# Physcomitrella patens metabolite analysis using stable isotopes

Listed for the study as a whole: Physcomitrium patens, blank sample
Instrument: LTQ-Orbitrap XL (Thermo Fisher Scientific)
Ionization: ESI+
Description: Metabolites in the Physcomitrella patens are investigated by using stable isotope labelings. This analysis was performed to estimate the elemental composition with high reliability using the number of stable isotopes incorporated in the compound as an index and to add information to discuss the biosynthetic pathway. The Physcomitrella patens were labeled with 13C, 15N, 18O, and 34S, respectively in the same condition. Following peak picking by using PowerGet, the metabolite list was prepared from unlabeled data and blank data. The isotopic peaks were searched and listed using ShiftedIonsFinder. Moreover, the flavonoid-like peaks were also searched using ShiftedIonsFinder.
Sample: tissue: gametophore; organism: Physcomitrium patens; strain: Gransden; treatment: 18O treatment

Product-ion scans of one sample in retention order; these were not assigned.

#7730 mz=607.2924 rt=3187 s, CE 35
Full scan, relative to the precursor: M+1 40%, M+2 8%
dominant: m/z 547.375 / 548.306
intermediate: m/z 575.283
minor: m/z 461.347 / 473.288 / 515.291 / 549.361 / 576.308 / 579.312

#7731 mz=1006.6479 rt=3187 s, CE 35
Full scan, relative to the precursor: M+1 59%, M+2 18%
dominant: m/z 431.132 / 597.152 / 664.806 / 665.477 / 714.665 / 750.429 / 841.604 / 896.611 / 921.759 / 931.969 / 945.838 / 961.612 / 962.771 / 987.936

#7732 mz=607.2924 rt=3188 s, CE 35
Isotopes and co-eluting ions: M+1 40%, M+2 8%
dominant: m/z 547.314 / 548.348
intermediate: m/z 575.307
minor: m/z 461.340 / 473.320 / 515.263 / 549.400 / 576.396 / 579.281

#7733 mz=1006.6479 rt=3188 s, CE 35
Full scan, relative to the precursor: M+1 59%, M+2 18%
dominant: m/z 457.462 / 640.793 / 665.429 / 667.507 / 679.521 / 687.698 / 711.288 / 810.427 / 825.379 / 923.499 / 939.649 / 940.525 / 988.361 / 989.367

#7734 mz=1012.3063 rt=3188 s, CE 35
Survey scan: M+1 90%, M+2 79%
dominant: m/z 707.390 / 708.415
intermediate: m/z 545.350
minor: m/z 341.027 / 355.019 / 371.106 / 405.097 / 429.063 / 444.903 / 502.959 / 546.510 / 849.476 / 850.493 / 962.248

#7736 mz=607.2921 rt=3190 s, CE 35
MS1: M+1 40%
dominant: m/z 547.312 / 548.357
intermediate: m/z 575.329
minor: m/z 461.355 / 473.329 / 515.252 / 549.429 / 576.314 / 578.517 / 579.372 / 580.413

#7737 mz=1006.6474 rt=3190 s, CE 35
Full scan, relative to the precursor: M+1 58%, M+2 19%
dominant: m/z 363.287 / 524.368 / 534.808 / 704.861 / 710.379 / 712.678 / 735.554 / 849.255 / 851.976 / 858.020 / 880.458 / 945.551 / 962.683 / 985.892

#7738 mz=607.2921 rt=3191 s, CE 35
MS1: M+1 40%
dominant: m/z 547.324 / 548.344
intermediate: m/z 575.285
minor: m/z 461.432 / 473.314 / 515.243 / 549.453 / 576.273 / 579.269

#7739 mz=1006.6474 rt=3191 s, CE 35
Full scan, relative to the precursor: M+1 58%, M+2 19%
dominant: m/z 444.283 / 627.120 / 683.681 / 685.796 / 697.339 / 711.611 / 824.161 / 853.980 / 877.956 / 949.995
intermediate: m/z 584.927 / 639.515 / 672.112 / 706.831

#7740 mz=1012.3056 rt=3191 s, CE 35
dominant: m/z 707.418 / 708.413
intermediate: m/z 545.345
minor: m/z 341.122 / 355.054 / 370.929 / 428.940 / 444.894 / 502.967 / 546.393 / 849.625 / 850.527 / 962.461

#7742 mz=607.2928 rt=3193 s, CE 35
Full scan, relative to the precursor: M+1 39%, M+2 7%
dominant: m/z 547.333 / 548.358
intermediate: m/z 575.359
minor: m/z 461.370 / 473.342 / 515.252 / 549.402 / 576.238 / 578.403 / 579.322

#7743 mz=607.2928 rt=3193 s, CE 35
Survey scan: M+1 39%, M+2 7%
dominant: m/z 547.290 / 548.327
intermediate: m/z 575.307
minor: m/z 461.364 / 473.272 / 515.284 / 549.375 / 576.290 / 579.317 / 580.321

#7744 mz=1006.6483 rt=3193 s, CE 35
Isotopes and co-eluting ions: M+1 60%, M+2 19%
dominant: m/z 629.493 / 635.511 / 665.671 / 669.690 / 722.291 / 773.504 / 787.104 / 829.849 / 838.037 / 873.513 / 889.620 / 892.812 / 920.640 / 987.464

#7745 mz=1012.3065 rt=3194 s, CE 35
dominant: m/z 707.435 / 708.471
intermediate: m/z 428.981 / 545.416
minor: m/z 325.047 / 341.180 / 355.115 / 370.934 / 444.835 / 503.015 / 546.469 / 849.626 / 850.648 / 962.475

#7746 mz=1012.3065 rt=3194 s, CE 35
dominant: m/z 707.417 / 708.426
intermediate: m/z 325.007 / 341.105 / 354.988 / 370.857 / 428.888 / 444.802 / 502.924 / 709.452 / 850.658 / 962.398 / 963.475
minor: m/z 371.796

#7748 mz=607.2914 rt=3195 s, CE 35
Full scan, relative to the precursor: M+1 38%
dominant: m/z 547.292 / 548.342
intermediate: m/z 575.342
minor: m/z 461.384 / 473.284 / 515.256 / 549.413 / 576.343 / 579.355

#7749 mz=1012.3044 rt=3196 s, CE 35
dominant: m/z 707.393 / 708.456
intermediate: m/z 428.884 / 545.339
minor: m/z 325.002 / 327.088 / 341.120 / 354.980 / 370.925 / 444.969 / 502.857 / 849.593 / 850.490 / 962.187

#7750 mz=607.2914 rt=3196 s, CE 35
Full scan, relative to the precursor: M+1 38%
dominant: m/z 547.361 / 548.332
intermediate: m/z 575.300
minor: m/z 461.279 / 473.369 / 515.280 / 549.383 / 576.297 / 579.362 / 580.310

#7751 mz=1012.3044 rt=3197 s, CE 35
dominant: m/z 340.933 / 355.107 / 370.939 / 429.038 / 430.049 / 707.335 / 708.435 / 709.403 / 964.455
intermediate: m/z 326.734 / 342.250 / 356.062 / 372.034 / 445.913

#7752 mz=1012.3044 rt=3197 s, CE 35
dominant: m/z 707.381 / 708.443
intermediate: m/z 341.122 / 355.208 / 370.861 / 428.946 / 502.750 / 545.468 / 546.499 / 709.389 / 963.610
minor: m/z 325.155 / 429.914 / 850.803

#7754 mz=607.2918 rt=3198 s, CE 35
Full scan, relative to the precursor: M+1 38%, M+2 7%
dominant: m/z 547.329 / 548.281
intermediate: m/z 575.263
minor: m/z 461.284 / 473.276 / 549.392 / 576.386 / 579.338

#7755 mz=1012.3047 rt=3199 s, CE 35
dominant: m/z 707.353 / 708.401
intermediate: m/z 355.193 / 428.992
minor: m/z 325.086 / 341.141 / 370.795 / 445.005 / 502.849 / 545.405 / 546.294 / 849.930 / 850.677 / 962.466

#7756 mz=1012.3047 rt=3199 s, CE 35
dominant: m/z 707.534 / 708.404 / 709.532
intermediate: m/z 324.973 / 341.032 / 355.009 / 356.102 / 371.059 / 428.973 / 429.996 / 444.981 / 502.826 / 850.595 / 963.180

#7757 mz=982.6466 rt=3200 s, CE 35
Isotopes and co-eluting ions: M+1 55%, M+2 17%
dominant: m/z 339.757 / 478.798 / 563.548 / 571.718 / 641.596 / 687.587 / 692.540 / 709.457 / 725.747 / 756.415 / 774.450 / 854.315 / 916.223
intermediate: m/z 715.601

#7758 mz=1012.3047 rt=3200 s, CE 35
dominant: m/z 354.992 / 370.963 / 429.027 / 430.048 / 431.081 / 444.886 / 445.790 / 502.966 / 504.031 / 707.262 / 708.460 / 709.458 / 963.545 / 964.619

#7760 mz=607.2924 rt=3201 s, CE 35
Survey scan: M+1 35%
dominant: m/z 547.340 / 548.301
intermediate: m/z 575.225
minor: m/z 461.268 / 473.372 / 487.416 / 515.269 / 549.323 / 576.275 / 578.393 / 579.385

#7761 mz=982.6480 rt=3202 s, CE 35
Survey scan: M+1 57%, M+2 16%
dominant: m/z 459.777 / 467.120 / 495.479 / 543.120 / 670.561 / 711.590 / 716.621 / 731.460 / 792.370 / 797.256 / 932.588 / 935.618 / 963.353 / 964.461

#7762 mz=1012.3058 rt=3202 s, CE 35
dominant: m/z 707.372 / 708.525
intermediate: m/z 324.988 / 341.114 / 355.039 / 371.005 / 428.932 / 445.038 / 502.982 / 545.396 / 962.276
minor: m/z 327.063 / 709.552 / 849.902

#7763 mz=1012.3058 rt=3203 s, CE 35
dominant: m/z 325.053 / 341.135 / 355.066 / 370.882 / 429.011 / 444.911 / 502.862 / 707.383 / 708.301
intermediate: m/z 342.202 / 371.820 / 430.057 / 709.436 / 962.786

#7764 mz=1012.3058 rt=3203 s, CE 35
dominant: m/z 325.113 / 327.116 / 341.070 / 355.038 / 355.974 / 370.889 / 428.982 / 429.989 / 444.927 / 445.989 / 502.977 / 708.684 / 709.477 / 963.849

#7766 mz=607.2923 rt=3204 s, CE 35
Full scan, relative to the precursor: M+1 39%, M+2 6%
dominant: m/z 547.306 / 548.347
intermediate: m/z 575.181
minor: m/z 461.329 / 473.293 / 474.236 / 515.308 / 549.396 / 576.239 / 578.237 / 579.355

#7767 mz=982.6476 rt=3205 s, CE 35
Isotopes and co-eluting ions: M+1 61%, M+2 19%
dominant: m/z 335.368 / 627.334 / 641.516 / 671.716 / 677.951 / 703.840 / 756.686 / 840.191 / 922.739
intermediate: m/z 565.520 / 723.593 / 937.889 / 962.889 / 963.997

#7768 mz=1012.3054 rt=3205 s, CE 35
dominant: m/z 707.379 / 708.297
intermediate: m/z 340.977 / 354.995 / 358.434 / 371.003 / 429.001 / 444.870 / 502.904 / 518.689
minor: m/z 325.164 / 545.411 / 962.061 / 962.688

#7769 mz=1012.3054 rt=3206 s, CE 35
dominant: m/z 341.033 / 371.025 / 428.937 / 502.873 / 707.432 / 708.428
intermediate: m/z 281.247 / 325.024 / 355.053 / 430.065 / 444.907 / 503.793 / 709.516 / 962.872

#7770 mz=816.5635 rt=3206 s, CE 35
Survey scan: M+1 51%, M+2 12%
dominant: m/z 335.319 / 541.257 / 637.341 / 637.975 / 716.630
intermediate: m/z 363.293 / 393.163 / 435.863 / 516.216 / 605.035 / 673.869 / 703.828 / 715.434 / 728.441

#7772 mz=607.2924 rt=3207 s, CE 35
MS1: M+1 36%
dominant: m/z 547.336 / 548.333
intermediate: m/z 575.314
minor: m/z 461.354 / 473.288 / 515.260 / 549.455 / 576.331 / 578.273 / 579.379

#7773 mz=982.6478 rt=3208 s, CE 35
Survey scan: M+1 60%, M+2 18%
dominant: m/z 532.472 / 547.524 / 568.773 / 605.987 / 641.455 / 647.486 / 671.659 / 685.221 / 799.268 / 829.573 / 839.811 / 851.657 / 890.764 / 921.589

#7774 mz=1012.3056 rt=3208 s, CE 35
dominant: m/z 707.386
intermediate: m/z 340.964 / 355.006 / 370.803 / 428.884 / 444.815 / 708.387 / 850.525 / 962.580
minor: m/z 325.083 / 327.050 / 393.361 / 502.871 / 829.641

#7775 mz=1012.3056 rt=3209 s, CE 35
dominant: m/z 341.054 / 354.984 / 370.893 / 428.916 / 444.948 / 502.916 / 707.677 / 708.370
intermediate: m/z 325.056 / 356.096 / 429.971 / 961.911 / 962.587 / 963.689

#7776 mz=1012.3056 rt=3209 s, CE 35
dominant: m/z 325.073 / 340.922 / 355.100 / 355.973 / 370.986 / 428.852 / 430.086 / 444.800 / 445.824 / 503.046 / 504.164 / 709.476 / 963.103 / 964.181

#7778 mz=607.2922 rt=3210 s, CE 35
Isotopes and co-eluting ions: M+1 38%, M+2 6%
dominant: m/z 547.307 / 548.329
intermediate: m/z 575.297
minor: m/z 293.291 / 461.345 / 473.299 / 515.188 / 549.489 / 576.418 / 578.784 / 579.411

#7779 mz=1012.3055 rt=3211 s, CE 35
dominant: m/z 707.399 / 708.470
intermediate: m/z 325.044 / 341.041 / 355.089 / 370.785 / 428.880 / 444.926 / 502.796 / 518.561 / 545.316 / 961.432 / 962.399 / 994.682

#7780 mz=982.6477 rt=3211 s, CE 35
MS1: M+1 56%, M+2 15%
dominant: m/z 357.201 / 390.948 / 547.695 / 625.305 / 626.055 / 645.404 / 661.733 / 671.634 / 897.614 / 908.522 / 937.888
intermediate: m/z 641.808 / 669.567 / 895.685

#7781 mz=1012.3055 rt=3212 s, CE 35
dominant: m/z 340.993 / 354.991 / 428.904 / 444.863 / 502.934 / 707.391 / 708.409
intermediate: m/z 325.123 / 370.851 / 430.042 / 709.368 / 962.383 / 963.561 / 992.834

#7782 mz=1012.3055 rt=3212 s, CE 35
dominant: m/z 325.010 / 341.013 / 342.064 / 355.167 / 356.146 / 371.013 / 429.017 / 429.920 / 430.941 / 445.033 / 502.909 / 503.787 / 963.544 / 964.496

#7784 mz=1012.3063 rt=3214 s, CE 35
dominant: m/z 325.020 / 341.084 / 355.095 / 370.923 / 428.904 / 444.905 / 502.907 / 707.395 / 708.337
intermediate: m/z 281.080 / 356.144 / 429.953 / 669.644 / 962.605

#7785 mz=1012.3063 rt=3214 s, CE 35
dominant: m/z 325.013 / 341.169 / 355.011 / 370.895 / 428.942 / 430.044 / 444.925 / 502.954 / 707.472 / 708.441
intermediate: m/z 356.210 / 372.001 / 504.119 / 963.505

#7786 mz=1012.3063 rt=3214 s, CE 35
dominant: m/z 325.060 / 341.065 / 355.135 / 370.920 / 372.031 / 428.883 / 430.214 / 444.863 / 502.855 / 503.902 / 504.916 / 709.424 / 963.700 / 964.654

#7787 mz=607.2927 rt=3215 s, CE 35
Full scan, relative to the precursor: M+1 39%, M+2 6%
dominant: m/z 547.289
intermediate: m/z 548.321 / 575.366
minor: m/z 461.294 / 473.266 / 515.239 / 578.266 / 579.332

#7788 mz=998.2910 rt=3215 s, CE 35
dominant: m/z 335.197 / 355.190 / 444.986 / 617.606 / 643.569 / 707.453 / 715.663 / 742.548 / 855.742 / 899.962 / 913.884 / 962.869 / 963.515 / 981.473

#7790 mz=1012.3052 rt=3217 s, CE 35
dominant: m/z 325.144 / 340.996 / 355.058 / 370.893 / 428.978 / 444.878 / 502.844 / 669.337 / 707.344 / 708.388
intermediate: m/z 280.921 / 372.118 / 429.957 / 670.363

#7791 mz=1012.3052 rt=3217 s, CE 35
dominant: m/z 325.093 / 341.034 / 354.986 / 370.953 / 428.928 / 444.802 / 502.777 / 707.305 / 708.501 / 963.433
intermediate: m/z 371.879 / 414.905 / 429.915 / 962.486

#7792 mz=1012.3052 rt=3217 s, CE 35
dominant: m/z 324.996 / 341.091 / 342.255 / 355.085 / 370.874 / 372.075 / 428.969 / 430.003 / 445.124 / 445.980 / 503.032 / 503.863 / 963.863 / 964.746

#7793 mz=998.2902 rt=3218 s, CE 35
dominant: m/z 356.155 / 490.210 / 558.846 / 598.314 / 659.809 / 681.420 / 705.349 / 721.511 / 901.618 / 945.359 / 953.580 / 962.875 / 980.777 / 981.582

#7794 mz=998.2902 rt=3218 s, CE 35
dominant: m/z 349.236 / 624.549 / 641.690 / 642.779 / 979.594
intermediate: m/z 355.172 / 502.806 / 588.319 / 871.714 / 909.893 / 913.463 / 927.869 / 953.830 / 962.540

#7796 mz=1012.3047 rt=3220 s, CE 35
dominant: m/z 325.076 / 341.071 / 355.036 / 370.890 / 428.901 / 444.952 / 502.875 / 707.395
intermediate: m/z 281.113 / 356.043 / 430.065 / 503.848 / 669.596 / 708.404

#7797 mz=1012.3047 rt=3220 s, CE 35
dominant: m/z 325.254 / 341.062 / 355.077 / 370.951 / 428.987 / 429.967 / 445.076 / 502.942 / 707.398 / 708.357 / 709.579 / 962.788 / 963.623
intermediate: m/z 281.099

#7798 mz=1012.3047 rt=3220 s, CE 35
dominant: m/z 325.205 / 341.069 / 342.005 / 355.124 / 356.181 / 370.815 / 428.920 / 430.166 / 445.286 / 502.740 / 503.872 / 963.324 / 964.231
intermediate: m/z 357.169

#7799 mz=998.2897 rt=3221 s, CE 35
dominant: m/z 478.992 / 489.007 / 546.441 / 624.533 / 641.282 / 642.559 / 723.362 / 909.558 / 911.121 / 913.405 / 941.363 / 962.423 / 963.058
intermediate: m/z 979.508

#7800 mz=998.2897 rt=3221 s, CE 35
dominant: m/z 341.035 / 355.303 / 518.919 / 642.774 / 643.603 / 648.884 / 653.079 / 675.519 / 695.525 / 816.692 / 887.392 / 961.654 / 962.522 / 963.370

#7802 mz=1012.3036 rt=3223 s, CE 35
dominant: m/z 325.091 / 341.017 / 355.041 / 370.929 / 428.896 / 444.931 / 502.829 / 707.370
intermediate: m/z 327.055 / 430.025 / 445.922 / 503.969 / 669.649 / 708.304

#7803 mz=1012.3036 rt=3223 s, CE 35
dominant: m/z 325.060 / 341.109 / 355.090 / 370.883 / 428.926 / 444.863 / 502.801 / 707.496 / 708.459 / 962.378
intermediate: m/z 327.131 / 429.993 / 518.477 / 963.361

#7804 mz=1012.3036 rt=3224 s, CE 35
dominant: m/z 325.114 / 327.016 / 341.099 / 342.163 / 355.121 / 356.040 / 428.967 / 430.044 / 444.943 / 445.804 / 502.850 / 503.813
intermediate: m/z 326.011 / 963.552

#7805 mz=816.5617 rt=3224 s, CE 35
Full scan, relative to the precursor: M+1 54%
dominant: m/z 333.311 / 637.422
intermediate: m/z 281.237 / 505.832 / 511.488 / 513.782 / 527.303 / 559.597 / 560.460 / 619.344 / 654.075 / 769.870 / 781.729 / 797.764

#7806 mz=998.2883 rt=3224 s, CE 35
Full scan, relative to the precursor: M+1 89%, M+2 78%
dominant: m/z 341.330 / 429.095 / 549.191 / 568.172 / 641.353 / 642.557 / 742.096 / 961.950
intermediate: m/z 324.857 / 635.521 / 699.437 / 761.267 / 786.348 / 869.592

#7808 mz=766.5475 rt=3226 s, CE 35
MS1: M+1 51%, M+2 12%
dominant: m/z 587.425
intermediate: m/z 335.318 / 569.438
minor: m/z 309.257 / 463.390 / 495.358 / 731.346 / 746.542 / 748.987

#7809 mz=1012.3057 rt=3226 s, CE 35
dominant: m/z 341.013 / 354.993 / 370.953 / 429.054 / 444.714 / 502.881 / 707.401
intermediate: m/z 324.949 / 327.050 / 545.295 / 708.512 / 755.028 / 962.182 / 962.915

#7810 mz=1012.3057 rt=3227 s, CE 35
dominant: m/z 324.967 / 341.042 / 355.009 / 428.976 / 430.121 / 444.790 / 502.944 / 962.601 / 963.493
intermediate: m/z 327.114 / 371.071 / 446.081 / 707.440 / 708.410

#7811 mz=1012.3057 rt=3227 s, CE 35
dominant: m/z 325.204 / 327.211 / 341.100 / 355.036 / 356.064 / 371.043 / 429.029 / 429.919 / 430.995 / 444.778 / 445.943 / 502.774 / 503.760 / 963.649

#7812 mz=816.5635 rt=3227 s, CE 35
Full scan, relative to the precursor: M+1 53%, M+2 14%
dominant: m/z 333.296 / 335.179 / 467.870 / 495.501 / 563.509 / 637.524 / 654.229 / 758.205 / 798.204
intermediate: m/z 263.131 / 279.133 / 560.492 / 739.578 / 781.321

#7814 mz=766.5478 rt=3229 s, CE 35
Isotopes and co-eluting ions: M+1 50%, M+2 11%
dominant: m/z 587.421
intermediate: m/z 335.300 / 569.525
minor: m/z 309.343 / 477.355 / 495.355 / 731.452 / 749.086

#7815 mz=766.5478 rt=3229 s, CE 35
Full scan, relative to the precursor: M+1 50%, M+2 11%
dominant: m/z 588.354
intermediate: m/z 569.392 / 570.582 / 682.092 / 718.264 / 721.540 / 739.700 / 749.472
minor: m/z 230.851 / 323.265 / 546.371 / 612.682 / 731.877 / 748.076

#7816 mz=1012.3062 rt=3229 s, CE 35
dominant: m/z 325.061 / 341.120 / 355.150 / 370.748 / 428.986 / 444.967 / 502.720 / 707.483 / 962.468
intermediate: m/z 280.951 / 519.048 / 700.756 / 708.549
minor: m/z 946.398

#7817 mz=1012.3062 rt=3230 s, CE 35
dominant: m/z 325.104 / 341.149 / 355.117 / 370.889 / 428.962 / 444.781 / 502.810
intermediate: m/z 281.086 / 296.980 / 326.174 / 342.163 / 372.002 / 962.649 / 963.483

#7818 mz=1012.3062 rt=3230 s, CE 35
dominant: m/z 325.016 / 327.202 / 341.993 / 355.038 / 355.956 / 370.924 / 428.922 / 430.050 / 444.876 / 445.969 / 502.982 / 503.891 / 962.941 / 963.749

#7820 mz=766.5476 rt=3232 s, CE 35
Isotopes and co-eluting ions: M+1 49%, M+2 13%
dominant: m/z 587.359
intermediate: m/z 335.276 / 569.458
minor: m/z 309.285 / 730.837 / 731.443

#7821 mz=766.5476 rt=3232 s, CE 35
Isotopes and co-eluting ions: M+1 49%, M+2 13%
dominant: m/z 588.473
intermediate: m/z 310.207 / 336.416 / 496.383 / 541.501 / 570.761 / 587.483 / 731.443 / 732.269 / 739.681 / 749.547
minor: m/z 314.358 / 589.752 / 699.184

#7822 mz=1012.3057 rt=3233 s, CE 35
dominant: m/z 324.998 / 341.079 / 355.148 / 370.814 / 429.015 / 502.653 / 707.476 / 962.238
intermediate: m/z 281.140 / 327.138 / 445.200 / 518.974 / 962.979 / 993.445

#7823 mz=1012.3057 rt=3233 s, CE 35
dominant: m/z 325.044 / 326.025 / 341.186 / 354.999 / 356.050 / 371.097 / 429.019 / 429.991 / 444.730 / 502.769 / 504.046 / 962.357 / 963.474
intermediate: m/z 446.084

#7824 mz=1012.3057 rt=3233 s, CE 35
dominant: m/z 325.107 / 341.050 / 354.987 / 356.152 / 370.981 / 371.928 / 428.909 / 429.968 / 431.029 / 444.831 / 445.958 / 502.833 / 503.908 / 963.490

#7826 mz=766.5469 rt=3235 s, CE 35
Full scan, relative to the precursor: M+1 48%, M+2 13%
dominant: m/z 587.384
intermediate: m/z 569.460
minor: m/z 309.211 / 335.233 / 477.497 / 731.263 / 749.387

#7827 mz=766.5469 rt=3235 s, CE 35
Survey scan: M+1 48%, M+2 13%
dominant: m/z 588.525
intermediate: m/z 334.270 / 335.876 / 347.198 / 569.800 / 570.604 / 587.406 / 703.891 / 714.330 / 718.307 / 731.804 / 749.186 / 750.133
minor: m/z 477.406

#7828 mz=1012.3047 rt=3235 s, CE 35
dominant: m/z 324.982 / 341.107 / 355.173 / 370.814 / 429.071 / 444.902 / 502.780 / 707.506 / 962.243 / 962.876
intermediate: m/z 281.149 / 415.078 / 518.737 / 708.627

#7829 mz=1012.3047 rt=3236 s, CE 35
dominant: m/z 341.119 / 355.185 / 370.960 / 428.978 / 430.189 / 502.896
intermediate: m/z 325.033 / 342.101 / 356.152 / 445.004 / 445.937 / 503.929 / 962.231 / 963.446

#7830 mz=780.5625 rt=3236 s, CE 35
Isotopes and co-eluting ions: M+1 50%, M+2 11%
dominant: m/z 569.467 / 587.454
intermediate: m/z 309.153 / 335.226 / 495.345
minor: m/z 261.278 / 311.268 / 333.159 / 337.393 / 475.668 / 477.400 / 489.403 / 503.526 / 731.313

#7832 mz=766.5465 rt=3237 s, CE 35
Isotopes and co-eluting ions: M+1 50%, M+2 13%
dominant: m/z 587.408
intermediate: m/z 335.388 / 569.503
minor: m/z 309.264 / 463.425 / 477.367 / 731.240 / 749.111

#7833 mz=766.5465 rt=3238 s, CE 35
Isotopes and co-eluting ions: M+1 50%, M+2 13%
dominant: m/z 588.503
intermediate: m/z 408.482 / 492.355 / 570.518 / 587.321 / 747.060
minor: m/z 221.255 / 335.200 / 338.319 / 395.465 / 485.430 / 622.476 / 707.476 / 749.500

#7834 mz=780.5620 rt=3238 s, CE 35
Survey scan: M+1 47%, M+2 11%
dominant: m/z 569.378 / 587.468
intermediate: m/z 309.382 / 335.273 / 495.552
minor: m/z 311.231 / 337.290 / 383.156 / 463.269 / 475.374 / 477.458 / 489.466 / 503.552 / 513.542

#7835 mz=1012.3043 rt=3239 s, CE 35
dominant: m/z 325.110 / 341.154 / 355.131 / 371.024 / 429.023 / 444.897 / 502.964
intermediate: m/z 281.056 / 415.227 / 518.790 / 923.642 / 962.062 / 962.740 / 995.284

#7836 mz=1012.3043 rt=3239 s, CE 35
dominant: m/z 325.147 / 341.100 / 342.075 / 354.970 / 370.993 / 428.988 / 429.994 / 444.781 / 445.964 / 502.729 / 962.162 / 963.087
intermediate: m/z 372.182 / 964.003

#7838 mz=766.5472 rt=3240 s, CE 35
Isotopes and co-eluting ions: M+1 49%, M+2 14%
dominant: m/z 587.436
intermediate: m/z 335.331 / 569.437
minor: m/z 309.219 / 337.371 / 495.360 / 731.383 / 749.153
